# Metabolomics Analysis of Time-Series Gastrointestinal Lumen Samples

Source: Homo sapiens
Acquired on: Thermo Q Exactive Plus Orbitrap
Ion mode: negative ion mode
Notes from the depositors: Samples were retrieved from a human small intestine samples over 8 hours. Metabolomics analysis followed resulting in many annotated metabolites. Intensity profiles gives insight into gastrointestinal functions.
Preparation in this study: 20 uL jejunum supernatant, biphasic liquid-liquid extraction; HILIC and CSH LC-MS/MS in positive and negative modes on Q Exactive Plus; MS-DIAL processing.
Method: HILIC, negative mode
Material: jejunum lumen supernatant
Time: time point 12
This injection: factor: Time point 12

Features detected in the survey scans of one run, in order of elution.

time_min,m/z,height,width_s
10.11,115.988,1.3e5,3
10.11,146.937,1.2e5,1
10.11,502.917,8.1e4,2
10.12,386.938,4.8e5,3
10.12,276.953,9.6e4,3
10.12,102.987,8.5e4,3
10.12,70.997,7.8e4,3
10.12,131.983,1.8e5,3
10.12,275.956,1.6e5,3
10.12,173.925,9.4e4,6
10.12,148.948,1.8e5,5
10.12,322.940,1.6e5,7
10.12,500.918,1.3e5,2
10.12,116.927,1.6e5,2
10.12,304.908,9.6e4,5
10.12,136.908,7.9e4,8
10.13,135.047,1.5e5,1
10.13,373.010,1.4e5,6
10.14,112.984,3.1e5,2
10.15,226.965,2.3e5,13
10.15,246.959,1.2e5,8
10.16,162.838,2.0e5,3
10.16,126.879,1.6e5,5
10.16,130.982,5.7e5,0
10.16,116.927,1.3e5,1
10.17,112.984,3.5e5,2
10.17,116.024,8.0e4,53
10.18,126.879,1.6e5,2
10.18,305.036,1.4e5,15
10.18,112.984,3.6e5,2
10.20,132.866,1.8e5,3
10.20,126.880,1.6e5,2
10.21,160.841,3.0e5,19
10.21,162.838,3.0e5,2
10.21,116.927,1.1e5,2
10.22,160.975,4.2e5,1
10.22,130.982,3.5e5,3
10.22,162.838,3.1e5,1
10.23,135.048,1.7e5,19
10.23,75.007,9.7e4,4
10.24,539.137,1.2e5,2
10.24,549.166,1.2e5,2
10.25,146.937,1.6e5,8
10.27,96.959,1.6e5,3
10.27,162.838,2.6e5,6
10.28,130.982,2.0e5,1
10.29,96.959,1.6e5,3
10.29,75.007,8.7e4,2
10.30,469.203,2.6e5,3
10.30,132.866,2.6e5,4
10.30,135.028,1.1e5,8
10.32,130.982,1.4e5,1
10.32,96.959,1.4e5,2
10.33,383.118,1.8e5,9
10.33,249.014,1.4e5,15
10.33,162.838,2.5e5,3
10.33,316.928,7.8e4,11
10.35,96.959,1.2e5,2
10.35,146.937,2.1e5,6
10.35,165.039,3.8e5,8
10.35,75.007,9.2e4,3
10.36,405.100,3.9e5,9
10.37,89.023,2.5e5,10
10.37,160.975,1.4e5,5
10.39,96.959,1.2e5,2
10.39,135.028,8.5e4,4
10.39,162.838,2.7e5,2
10.39,276.033,9.7e4,11
10.39,96.968,7.6e4,23
10.40,112.984,4.5e5,21
10.40,132.866,2.8e5,9
10.40,146.937,2.6e5,3
10.40,102.947,9.4e4,12
10.41,89.023,2.3e5,2
10.42,146.960,1.4e5,1
10.42,89.023,2.1e5,1
10.42,259.043,4.3e5,35
10.44,321.013,1.9e5,24
10.44,146.937,2.6e5,3
10.44,126.879,1.8e5,2
10.45,146.960,2.3e5,1
10.45,288.936,1.3e5,9
10.45,102.947,1.1e5,2
10.46,146.960,2.8e5,2
10.46,146.937,2.8e5,2
10.46,178.948,1.4e5,23
10.47,165.039,1.9e5,2
10.47,434.871,1.5e5,13
10.47,372.900,1.3e5,28
10.47,102.947,1.3e5,2
10.48,128.877,1.2e5,6
10.48,75.007,8.9e4,2
10.48,146.960,2.7e5,3
10.49,146.937,3.1e5,2
10.50,132.866,2.8e5,3
10.50,165.039,2.0e5,4
10.50,136.871,8.0e4,3
10.51,146.937,3.2e5,1
10.52,102.947,1.3e5,2
10.52,162.838,2.1e5,1
10.52,128.877,1.4e5,2
10.53,132.866,2.8e5,1
10.53,126.879,2.3e5,6
10.54,128.877,1.3e5,2
10.54,75.007,8.5e4,5
10.55,146.960,2.2e5,4
10.55,165.039,2.0e5,1
10.55,242.943,2.0e5,73
10.55,102.947,1.2e5,2
10.55,146.937,3.6e5,2
10.56,158.977,2.5e5,1
10.56,136.908,1.0e5,1
10.57,146.937,3.7e5,1
10.57,102.947,1.4e5,2
10.57,89.023,2.3e5,1
10.58,165.039,2.0e5,3
10.58,126.879,2.0e5,1
10.58,162.838,2.4e5,1
10.58,75.007,8.5e4,2
10.59,162.838,2.3e5,2
10.59,128.877,1.4e5,3
10.60,136.908,9.3e4,1
10.61,165.039,2.0e5,2
10.61,146.960,2.1e5,2
10.61,102.947,1.5e5,2
10.62,89.023,2.1e5,2
10.62,136.871,7.7e4,3
10.62,89.023,2.0e5,1
10.63,75.007,8.5e4,3
10.63,128.877,1.3e5,2
10.64,128.877,1.4e5,2
10.65,89.023,2.3e5,3
10.65,136.908,1.1e5,3
10.65,165.039,1.9e5,6
10.66,146.960,1.8e5,1
10.66,158.977,1.7e5,1
10.66,102.947,1.6e5,3
10.67,146.937,4.3e5,6
10.67,160.841,2.7e5,1
10.67,158.977,1.6e5,2
10.67,136.908,1.1e5,3
10.68,126.879,2.3e5,9
10.68,128.877,1.5e5,1
10.69,146.937,4.3e5,1
10.70,146.960,1.7e5,2
10.70,102.947,1.6e5,2
10.71,158.977,1.5e5,6
10.71,136.871,7.7e4,15
10.71,75.007,8.0e4,2
10.72,89.023,2.6e5,4
10.72,102.947,1.7e5,3
10.72,146.960,1.7e5,4
10.72,128.877,1.5e5,2
10.72,132.866,3.3e5,12
10.74,320.885,1.8e5,90
10.74,128.877,1.6e5,2
10.74,146.937,4.5e5,3
10.74,165.039,1.8e5,6
10.75,126.879,2.3e5,3
10.77,89.023,2.1e5,3
10.78,146.937,4.7e5,2
10.78,112.984,4.5e5,3
10.79,146.960,1.5e5,7
10.79,128.877,1.5e5,3
10.79,126.879,2.2e5,2
10.81,160.841,3.8e5,10
10.81,102.947,1.8e5,4
10.81,146.937,4.8e5,1
10.81,112.984,4.5e5,1
10.81,158.977,1.1e5,24
10.81,162.838,3.6e5,13
10.83,165.039,1.7e5,16
10.84,128.877,1.5e5,2
10.86,89.023,2.1e5,4
10.88,146.937,5.2e5,4
10.88,112.984,4.8e5,8
10.89,162.838,3.9e5,6
10.89,132.866,3.6e5,14
10.89,126.879,2.5e5,9
10.89,136.908,1.1e5,10
10.89,195.050,1.8e5,44
10.90,146.960,1.3e5,7
10.91,75.007,8.8e4,24
10.92,160.841,4.0e5,6
10.93,162.838,4.0e5,3
10.94,102.947,1.8e5,1
10.96,164.926,1.0e5,44
10.98,102.947,2.0e5,3
10.99,112.984,4.7e5,3
10.99,136.908,1.1e5,2
10.99,146.937,5.3e5,4
10.99,162.838,3.5e5,2
11.00,146.937,5.3e5,2
11.00,112.984,4.6e5,2
11.03,162.838,4.5e5,2
11.03,128.877,1.4e5,3
11.03,102.947,1.9e5,3
11.04,126.879,2.4e5,4
11.04,112.984,4.8e5,1
11.04,128.877,1.4e5,3
